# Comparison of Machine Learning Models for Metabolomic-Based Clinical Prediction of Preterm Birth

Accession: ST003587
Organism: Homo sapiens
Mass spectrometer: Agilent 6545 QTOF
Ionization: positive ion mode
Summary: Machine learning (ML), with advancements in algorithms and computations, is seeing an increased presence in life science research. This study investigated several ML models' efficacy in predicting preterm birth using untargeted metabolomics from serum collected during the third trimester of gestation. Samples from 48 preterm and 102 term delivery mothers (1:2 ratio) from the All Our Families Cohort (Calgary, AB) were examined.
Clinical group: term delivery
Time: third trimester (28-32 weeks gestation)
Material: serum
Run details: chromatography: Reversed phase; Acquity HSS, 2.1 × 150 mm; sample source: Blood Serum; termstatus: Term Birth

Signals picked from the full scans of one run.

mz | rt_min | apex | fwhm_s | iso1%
545.292 | 3.58 | 2.9e3 | 5 | 27
305.096 | 3.58 | 2.8e3 | 2 | 12
289.124 | 3.58 | 2.3e3 | 6 | 14
150.043 | 3.58 | 1.6e3 | 3 | -
617.313 | 3.58 | 1.5e3 | 6 | 31
95.049 | 3.58 | 8.9e2 | 3 | -
240.159 | 3.58 | 7.3e2 | 3 | -
56.964 | 3.58 | 6.4e2 | 5 | -
85.012 | 3.58 | 6.3e2 | 4 | -
151.032 | 3.59 | 4.3e3 | 3 | 11
251.175 | 3.59 | 4.1e3 | 3 | 16
543.288 | 3.59 | 2.6e3 | 3 | -
126.091 | 3.59 | 1.3e3 | 4 | -
224.591 | 3.59 | 7.1e2 | 7 | -
320.164 | 3.59 | 6.5e2 | 8 | -
195.149 | 3.59 | 6.4e2 | 4 | -
56.049 | 3.59 | 6.4e2 | 3 | -
544.283 | 3.59 | 5.8e2 | 5 | -
209.128 | 3.59 | 3.9e3 | 3 | 12
148.112 | 3.59 | 1.1e3 | 4 | -
103.590 | 3.59 | 9.4e2 | 3 | -
165.138 | 3.59 | 6.7e2 | 3 | -
298.125 | 3.59 | 6.5e2 | 4 | -
200.127 | 3.60 | 9.1e2 | 4 | -
221.078 | 3.60 | 4.0e3 | 7 | -
182.079 | 3.60 | 3.5e3 | 4 | -
345.150 | 3.60 | 2.1e3 | 6 | 19
263.079 | 3.60 | 1.0e3 | 4 | -
154.084 | 3.61 | 1.3e3 | 4 | -
275.135 | 3.61 | 1.1e3 | 10 | -
132.102 | 3.61 | 1.3e3 | 5 | -
211.057 | 3.61 | 1.1e3 | 4 | -
159.065 | 3.61 | 7.5e2 | 3 | -
109.041 | 3.61 | 7.2e2 | 4 | -
271.164 | 3.61 | 6.5e2 | 4 | -
303.140 | 3.62 | 1.8e3 | 4 | 18
168.099 | 3.62 | 1.1e3 | 4 | -
158.117 | 3.63 | 1.8e3 | 4 | -
208.094 | 3.63 | 1.5e3 | 3 | -
194.079 | 3.63 | 9.2e2 | 5 | -
259.078 | 3.63 | 9.2e2 | 4 | -
212.089 | 3.63 | 7.2e2 | 3 | -
374.202 | 3.63 | 6.4e2 | 3 | -
515.282 | 3.63 | 6.1e2 | 3 | -
142.976 | 3.64 | 9.5e2 | 51 | -
189.123 | 3.64 | 2.1e3 | 3 | -
244.154 | 3.65 | 8.0e2 | 3 | -
245.099 | 3.66 | 3.0e3 | 8 | 11
76.523 | 3.66 | 1.6e3 | 4 | -
125.535 | 3.66 | 9.6e2 | 3 | -
124.007 | 3.66 | 8.8e2 | 3 | -
311.126 | 3.66 | 8.6e2 | 3 | -
97.538 | 3.66 | 8.5e2 | 4 | -
122.546 | 3.66 | 7.5e2 | 6 | -
198.083 | 3.67 | 2.8e3 | 3 | 16
117.549 | 3.67 | 2.5e3 | 3 | -
96.080 | 3.67 | 1.4e3 | 4 | -
208.133 | 3.67 | 1.3e3 | 4 | -
153.578 | 3.67 | 9.6e2 | 2 | -
106.041 | 3.67 | 6.8e2 | 4 | -
214.015 | 3.67 | 6.6e2 | 3 | -
171.099 | 3.68 | 1.1e3 | 4 | -
234.109 | 3.68 | 1.1e3 | 3 | -
239.070 | 3.68 | 6.1e2 | 3 | -
357.210 | 3.68 | 5.9e2 | 4 | -
133.065 | 3.68 | 1.5e3 | 3 | -
163.034 | 3.68 | 8.3e2 | 4 | -
243.083 | 3.69 | 2.5e3 | 4 | 12
413.214 | 3.69 | 1.8e3 | 6 | 21
107.967 | 3.69 | 5.9e2 | 45 | -
255.170 | 3.70 | 3.2e3 | 3 | 14
158.096 | 3.70 | 1.6e3 | 5 | -
172.097 | 3.70 | 7.7e2 | 4 | -
184.097 | 3.70 | 1.6e3 | 3 | -
344.157 | 3.70 | 1.2e3 | 3 | -
223.142 | 3.70 | 7.2e2 | 3 | -
161.064 | 3.71 | 1.3e3 | 3 | -
259.114 | 3.72 | 3.0e3 | 3 | -
283.173 | 3.72 | 1.4e3 | 3 | -
209.137 | 3.72 | 1.2e3 | 2 | -
300.201 | 3.72 | 1.2e3 | 3 | -
287.159 | 3.72 | 8.4e2 | 6 | -
81.017 | 3.73 | 2.1e3 | 4 | -
177.050 | 3.73 | 8.1e2 | 5 | -
136.046 | 3.73 | 7.4e2 | 3 | -
213.109 | 3.73 | 2.7e3 | 4 | 12
122.044 | 3.73 | 2.1e3 | 3 | -
110.535 | 3.73 | 8.7e2 | 4 | -
163.072 | 3.74 | 2.7e3 | 3 | -
225.043 | 3.74 | 2.5e3 | 3 | -
131.049 | 3.74 | 1.7e3 | 3 | -
102.032 | 3.74 | 9.9e2 | 3 | -
335.157 | 3.74 | 9.9e2 | 4 | -
142.054 | 3.74 | 7.4e2 | 4 | -
193.094 | 3.74 | 1.3e3 | 4 | -
240.120 | 3.74 | 1.0e3 | 4 | -
169.086 | 3.74 | 9.4e2 | 4 | -
130.029 | 3.74 | 8.8e2 | 3 | -
187.096 | 3.74 | 8.3e2 | 10 | -
200.089 | 3.75 | 1.1e3 | 3 | -
249.070 | 3.75 | 7.2e2 | 6 | -
273.129 | 3.75 | 6.8e2 | 3 | -
151.078 | 3.75 | 5.9e2 | 8 | -
653.361 | 3.76 | 2.5e3 | 3 | -
287.109 | 3.76 | 9.9e2 | 3 | -
135.536 | 3.76 | 6.0e2 | 3 | -
173.080 | 3.77 | 4.1e3 | 3 | -
159.113 | 3.77 | 2.0e3 | 3 | -
235.055 | 3.77 | 1.2e3 | 4 | -
352.222 | 3.77 | 1.0e3 | 3 | -
330.177 | 3.78 | 2.3e3 | 3 | 19
207.062 | 3.78 | 1.9e3 | 6 | -
140.107 | 3.78 | 1.8e3 | 4 | -
129.102 | 3.78 | 1.6e3 | 4 | -
239.138 | 3.78 | 8.2e2 | 3 | -
359.166 | 3.78 | 8.6e2 | 4 | -
155.106 | 3.78 | 8.1e2 | 3 | -
446.225 | 3.78 | 7.5e2 | 17 | -
341.117 | 3.78 | 6.7e2 | 3 | -
195.099 | 3.79 | 3.0e3 | 8 | 13
138.054 | 3.79 | 6.4e2 | 3 | -
190.083 | 3.80 | 1.7e3 | 4 | -
388.183 | 3.80 | 8.7e2 | 5 | -
144.101 | 3.80 | 2.7e3 | 4 | -
125.107 | 3.80 | 2.0e3 | 3 | -
617.313 | 3.80 | 9.9e2 | 10 | -
171.112 | 3.81 | 4.4e3 | 3 | 10
197.078 | 3.81 | 3.6e3 | 7 | -
556.308 | 3.81 | 1.2e3 | 9 | 35
432.209 | 3.81 | 8.0e2 | 3 | -
165.091 | 3.81 | 5.8e2 | 4 | -
453.245 | 3.82 | 3.1e3 | 3 | 50
178.083 | 3.82 | 2.2e3 | 3 | -
344.157 | 3.82 | 5.8e2 | 4 | -
281.133 | 3.82 | 5.8e2 | 23 | -
102.091 | 3.83 | 2.6e3 | 3 | -
271.114 | 3.83 | 2.2e3 | 6 | -
197.128 | 3.83 | 1.6e3 | 3 | -
160.169 | 3.83 | 7.0e2 | 4 | -
295.128 | 3.84 | 1.4e3 | 4 | -
248.128 | 3.84 | 6.1e2 | 3 | -
243.083 | 3.84 | 2.5e3 | 5 | -
101.950 | 3.84 | 1.4e3 | 52 | -
484.259 | 3.84 | 9.2e2 | 17 | -
290.158 | 3.84 | 7.1e2 | 3 | -
111.080 | 3.84 | 6.6e2 | 5 | -
272.127 | 3.84 | 6.4e2 | 11 | -
245.134 | 3.85 | 8.5e2 | 3 | -
139.075 | 3.85 | 6.4e2 | 6 | -
238.104 | 3.85 | 1.0e3 | 5 | -
146.059 | 3.85 | 8.3e2 | 4 | -
333.114 | 3.85 | 6.6e2 | 4 | -
483.256 | 3.86 | 3.7e3 | 15 | -
225.073 | 3.86 | 2.7e3 | 12 | 10
505.300 | 3.86 | 2.2e3 | 11 | -
307.128 | 3.86 | 2.2e3 | 8 | 21
294.132 | 3.86 | 8.1e2 | 5 | -
291.130 | 3.86 | 7.0e2 | 4 | -
361.172 | 3.86 | 6.8e2 | 4 | -
97.065 | 3.86 | 6.3e2 | 7 | -
529.292 | 3.86 | 1.6e3 | 18 | -
299.145 | 3.87 | 4.1e3 | 6 | -
389.176 | 3.87 | 2.2e3 | 5 | 20
215.088 | 3.87 | 1.9e3 | 4 | -
285.129 | 3.87 | 1.5e3 | 6 | -
524.282 | 3.87 | 1.2e3 | 3 | 26
152.068 | 3.87 | 6.3e2 | 4 | -
185.115 | 3.87 | 2.1e3 | 3 | -
168.018 | 3.87 | 9.0e2 | 3 | -
195.099 | 3.89 | 3.6e3 | 4 | -
202.180 | 3.89 | 5.7e2 | 3 | -
138.091 | 3.89 | 1.1e3 | 3 | -
506.303 | 3.89 | 6.3e2 | 15 | -
171.065 | 3.90 | 1.4e3 | 4 | -
191.043 | 3.90 | 7.4e2 | 4 | -
193.046 | 3.90 | 3.3e3 | 5 | -
257.134 | 3.90 | 7.0e2 | 12 | -
250.083 | 3.90 | 6.0e2 | 6 | -
308.110 | 3.91 | 6.3e2 | 4 | -
256.024 | 3.91 | 6.2e2 | 4 | -
233.126 | 3.91 | 2.8e3 | 4 | -
240.158 | 3.91 | 8.5e2 | 3 | -
243.119 | 3.92 | 1.9e3 | 11 | 19
330.177 | 3.92 | 1.9e3 | 3 | 19
179.127 | 3.92 | 1.9e3 | 3 | -
359.166 | 3.92 | 1.1e3 | 7 | -
360.188 | 3.92 | 7.0e2 | 10 | -
144.101 | 3.92 | 4.3e3 | 4 | 7
199.057 | 3.92 | 2.7e3 | 3 | -
125.107 | 3.92 | 1.7e3 | 4 | -
280.123 | 3.92 | 9.0e2 | 4 | -
88.039 | 3.93 | 1.2e3 | 4 | -
521.294 | 3.93 | 1.1e3 | 10 | 31
190.083 | 3.93 | 9.4e2 | 4 | -
125.059 | 3.94 | 3.9e3 | 3 | 10
289.124 | 3.94 | 2.3e3 | 4 | 15
147.040 | 3.94 | 1.6e3 | 3 | -
208.093 | 3.94 | 1.1e3 | 4 | -
225.159 | 3.94 | 7.9e2 | 4 | -
445.232 | 3.94 | 5.8e2 | 4 | -
194.117 | 3.95 | 1.3e3 | 4 | -
191.029 | 3.95 | 9.7e2 | 4 | -
195.063 | 3.95 | 9.2e2 | 9 | -
265.154 | 3.95 | 7.8e2 | 3 | -
405.217 | 3.95 | 7.7e2 | 8 | -
303.131 | 3.95 | 1.7e3 | 4 | 17
344.226 | 3.95 | 1.6e3 | 3 | 18
124.075 | 3.95 | 8.4e2 | 4 | -
122.096 | 3.96 | 2.4e3 | 12 | -
176.068 | 3.96 | 1.4e3 | 4 | -
255.170 | 3.96 | 1.3e3 | 4 | -
345.176 | 3.96 | 9.1e2 | 5 | -
123.080 | 3.96 | 8.5e2 | 6 | -
247.078 | 3.96 | 8.0e2 | 3 | -
105.033 | 3.96 | 7.2e2 | 3 | -
327.200 | 3.96 | 6.9e2 | 3 | -
471.256 | 3.96 | 6.6e2 | 11 | -
183.079 | 3.96 | 6.1e2 | 3 | -
404.214 | 3.96 | 3.8e3 | 8 | -
192.062 | 3.96 | 2.6e3 | 4 | -
101.020 | 3.96 | 1.1e3 | 3 | -
170.081 | 3.96 | 1.0e3 | 4 | -
163.039 | 3.97 | 1.1e3 | 5 | -
125.541 | 3.97 | 7.1e2 | 7 | -
263.073 | 3.97 | 1.7e3 | 3 | -
211.057 | 3.97 | 1.0e3 | 4 | -
269.185 | 3.97 | 5.8e2 | 3 | -
499.251 | 3.98 | 1.2e3 | 4 | 32
203.028 | 3.98 | 6.9e2 | 5 | -
589.319 | 3.98 | 3.8e3 | 8 | -
183.062 | 3.98 | 3.3e3 | 4 | 8
183.101 | 3.98 | 2.5e3 | 7 | 13
478.250 | 3.98 | 1.7e3 | 7 | 30
284.159 | 3.98 | 6.1e2 | 4 | -
388.219 | 3.99 | 3.0e3 | 3 | -
543.278 | 3.99 | 2.2e3 | 6 | 26
764.430 | 3.99 | 2.1e3 | 5 | -
360.191 | 3.99 | 7.4e2 | 5 | -
654.346 | 4.00 | 2.5e3 | 5 | 29
151.073 | 4.00 | 1.9e3 | 3 | -
158.117 | 4.00 | 9.0e2 | 7 | -
427.230 | 4.00 | 7.7e2 | 5 | -
444.245 | 4.00 | 7.0e2 | 17 | -
559.308 | 4.00 | 3.1e3 | 6 | -
189.013 | 4.00 | 2.2e3 | 3 | -
501.266 | 4.00 | 1.1e3 | 18 | 35
557.293 | 4.00 | 1.0e3 | 14 | 40
138.065 | 4.00 | 9.1e2 | 3 | -
117.020 | 4.00 | 5.8e2 | 3 | -
137.534 | 4.01 | 3.9e3 | 3 | -
305.147 | 4.01 | 1.6e3 | 3 | -
154.049 | 4.01 | 1.3e3 | 3 | -
839.450 | 4.01 | 1.0e3 | 18 | 57
198.110 | 4.01 | 9.8e2 | 6 | -
279.039 | 4.01 | 7.5e2 | 3 | -
192.099 | 4.01 | 6.7e2 | 14 | -
88.509 | 4.01 | 5.9e2 | 9 | -
265.104 | 4.01 | 6.9e2 | 7 | -
631.329 | 4.01 | 6.9e2 | 10 | -
728.381 | 4.02 | 1.8e3 | 5 | 36
603.333 | 4.02 | 7.5e2 | 8 | 29
179.067 | 4.02 | 2.6e3 | 4 | -
386.203 | 4.02 | 2.1e3 | 12 | -
255.120 | 4.02 | 1.8e3 | 11 | -
590.322 | 4.02 | 9.3e2 | 19 | -
226.106 | 4.02 | 8.6e2 | 5 | -
290.158 | 4.02 | 8.4e2 | 5 | -
283.114 | 4.02 | 7.7e2 | 24 | -
287.144 | 4.02 | 7.2e2 | 3 | -
239.088 | 4.03 | 1.8e3 | 7 | -
612.334 | 4.03 | 1.3e3 | 15 | -
307.161 | 4.03 | 8.5e2 | 4 | -
358.206 | 4.03 | 5.9e2 | 3 | -
686.371 | 4.03 | 5.8e2 | 9 | -
700.387 | 4.03 | 4.0e3 | 11 | 32
253.104 | 4.03 | 1.3e3 | 4 | -
658.366 | 4.03 | 6.2e2 | 9 | 64
548.292 | 4.03 | 6.0e2 | 9 | -
519.315 | 4.03 | 5.9e2 | 15 | -
227.052 | 4.04 | 1.1e3 | 3 | -
297.130 | 4.04 | 5.8e2 | 12 | -
251.088 | 4.04 | 5.7e2 | 5 | -
275.144 | 4.05 | 3.8e3 | 3 | -
196.058 | 4.05 | 2.4e3 | 3 | -
667.377 | 4.05 | 1.5e3 | 8 | -
128.070 | 4.05 | 6.2e2 | 4 | -
524.282 | 4.06 | 2.2e3 | 8 | -
189.050 | 4.06 | 1.2e3 | 3 | -
308.688 | 4.06 | 9.9e2 | 11 | -
213.073 | 4.06 | 8.5e2 | 4 | -
542.300 | 4.06 | 2.2e3 | 18 | -
169.084 | 4.06 | 8.0e2 | 10 | -
165.048 | 4.07 | 1.2e3 | 5 | -
463.289 | 4.07 | 1.1e3 | 3 | 36
155.106 | 4.07 | 6.1e2 | 4 | -
616.368 | 4.07 | 1.7e3 | 12 | 31
433.203 | 4.08 | 2.9e3 | 4 | 16
100.075 | 4.08 | 1.6e3 | 11 | -
293.185 | 4.08 | 1.4e3 | 4 | -
525.283 | 4.08 | 7.0e2 | 8 | -
185.078 | 4.08 | 2.2e3 | 5 | -
331.135 | 4.08 | 2.0e3 | 3 | -
202.595 | 4.08 | 5.9e2 | 3 | -
211.057 | 4.09 | 1.9e3 | 4 | -
197.114 | 4.09 | 7.6e2 | 3 | -
282.130 | 4.10 | 1.3e3 | 3 | -
128.107 | 4.10 | 1.0e3 | 4 | -
227.174 | 4.10 | 9.1e2 | 4 | -
275.079 | 4.10 | 8.5e2 | 4 | -
361.181 | 4.10 | 7.3e2 | 3 | -
414.198 | 4.10 | 1.2e3 | 4 | -
115.040 | 4.10 | 6.9e2 | 5 | -
138.055 | 4.11 | 8.2e2 | 3 | -
449.243 | 4.11 | 7.7e2 | 10 | -
640.360 | 4.11 | 2.6e3 | 14 | 24
317.206 | 4.11 | 1.9e3 | 3 | -
316.685 | 4.11 | 7.6e2 | 5 | 50
160.037 | 4.11 | 6.4e2 | 3 | -
594.324 | 4.12 | 2.7e3 | 15 | 33
632.363 | 4.12 | 8.9e2 | 5 | -
335.658 | 4.12 | 8.6e2 | 5 | 41
441.245 | 4.12 | 1.9e3 | 5 | -
255.083 | 4.12 | 1.7e3 | 5 | -
264.124 | 4.12 | 1.1e3 | 4 | -
227.125 | 4.12 | 7.1e2 | 5 | -
398.203 | 4.12 | 7.1e2 | 12 | -
243.083 | 4.13 | 1.2e3 | 4 | -
177.050 | 4.13 | 8.2e2 | 4 | -
472.241 | 4.13 | 8.0e2 | 7 | -
203.139 | 4.14 | 9.0e2 | 3 | -
251.124 | 4.15 | 1.4e3 | 4 | -
202.083 | 4.15 | 1.3e3 | 3 | -
141.091 | 4.15 | 1.6e3 | 3 | -
95.049 | 4.15 | 9.0e2 | 4 | -
129.091 | 4.15 | 7.1e2 | 4 | -
177.100 | 4.15 | 6.1e2 | 3 | -
126.091 | 4.15 | 5.7e2 | 4 | -
201.110 | 4.16 | 1.3e3 | 3 | -
186.068 | 4.16 | 1.0e3 | 3 | -
447.182 | 4.16 | 6.9e2 | 5 | -
391.194 | 4.16 | 5.8e2 | 14 | -
202.596 | 4.16 | 1.1e3 | 4 | -
205.085 | 4.16 | 8.2e2 | 4 | -
245.185 | 4.17 | 2.5e3 | 3 | 15
221.128 | 4.17 | 1.3e3 | 4 | -
189.050 | 4.17 | 1.0e3 | 4 | -
263.138 | 4.17 | 8.6e2 | 4 | -
305.146 | 4.17 | 7.6e2 | 4 | -
183.033 | 4.17 | 5.9e2 | 4 | -
753.448 | 4.17 | 1.7e3 | 2 | 34
152.036 | 4.17 | 1.6e3 | 4 | 22
345.195 | 4.17 | 8.4e2 | 9 | -
91.054 | 4.17 | 6.0e2 | 5 | -
217.106 | 4.18 | 3.6e3 | 3 | 11
279.080 | 4.18 | 1.4e3 | 3 | -
309.081 | 4.18 | 8.2e2 | 3 | -
213.073 | 4.18 | 2.0e3 | 4 | -
173.080 | 4.18 | 1.5e3 | 3 | -
207.099 | 4.18 | 1.0e3 | 6 | -
137.035 | 4.18 | 1.0e3 | 4 | -
195.063 | 4.18 | 1.0e3 | 4 | -
172.549 | 4.18 | 7.5e2 | 4 | -
273.064 | 4.18 | 6.3e2 | 3 | -
372.497 | 4.18 | 6.0e2 | 3 | -
626.350 | 4.19 | 4.0e3 | 19 | 30
160.133 | 4.19 | 1.8e3 | 3 | -
235.116 | 4.19 | 9.4e2 | 3 | -
149.023 | 4.19 | 7.9e2 | 3 | -
263.051 | 4.19 | 2.1e3 | 3 | -
105.033 | 4.19 | 1.8e3 | 4 | -
333.149 | 4.19 | 1.7e3 | 4 | 21
165.051 | 4.19 | 8.0e2 | 3 | -
202.047 | 4.19 | 7.4e2 | 3 | -
114.128 | 4.19 | 7.3e2 | 4 | -
180.065 | 4.20 | 1.4e3 | 3 | -
345.177 | 4.20 | 9.3e2 | 4 | -
778.445 | 4.21 | 1.0e3 | 13 | -
364.222 | 4.21 | 1.7e3 | 13 | 37
197.115 | 4.21 | 1.6e3 | 5 | -
193.143 | 4.21 | 1.2e3 | 6 | -
291.166 | 4.21 | 1.2e3 | 6 | -
116.049 | 4.22 | 4.0e3 | 6 | -
227.149 | 4.22 | 7.6e2 | 3 | -
509.271 | 4.22 | 1.2e3 | 18 | -
727.436 | 4.22 | 9.5e2 | 12 | 43
402.862 | 4.23 | 1.7e3 | 3 | 54
123.080 | 4.23 | 9.8e2 | 7 | -
610.319 | 4.23 | 8.9e2 | 7 | -
429.169 | 4.23 | 5.8e2 | 3 | -
614.780 | 4.23 | 3.4e3 | 3 | 60
415.511 | 4.23 | 3.2e3 | 3 | 68
312.136 | 4.23 | 1.4e3 | 3 | -
625.771 | 4.23 | 7.1e2 | 4 | 85
811.455 | 4.24 | 4.0e3 | 12 | -
235.093 | 4.24 | 2.1e3 | 5 | -
311.885 | 4.24 | 1.9e3 | 3 | 27
622.763 | 4.24 | 1.2e3 | 3 | 56
521.749 | 4.24 | 1.0e3 | 3 | -
116.106 | 4.24 | 8.1e2 | 4 | -
659.360 | 4.24 | 7.7e2 | 5 | 43
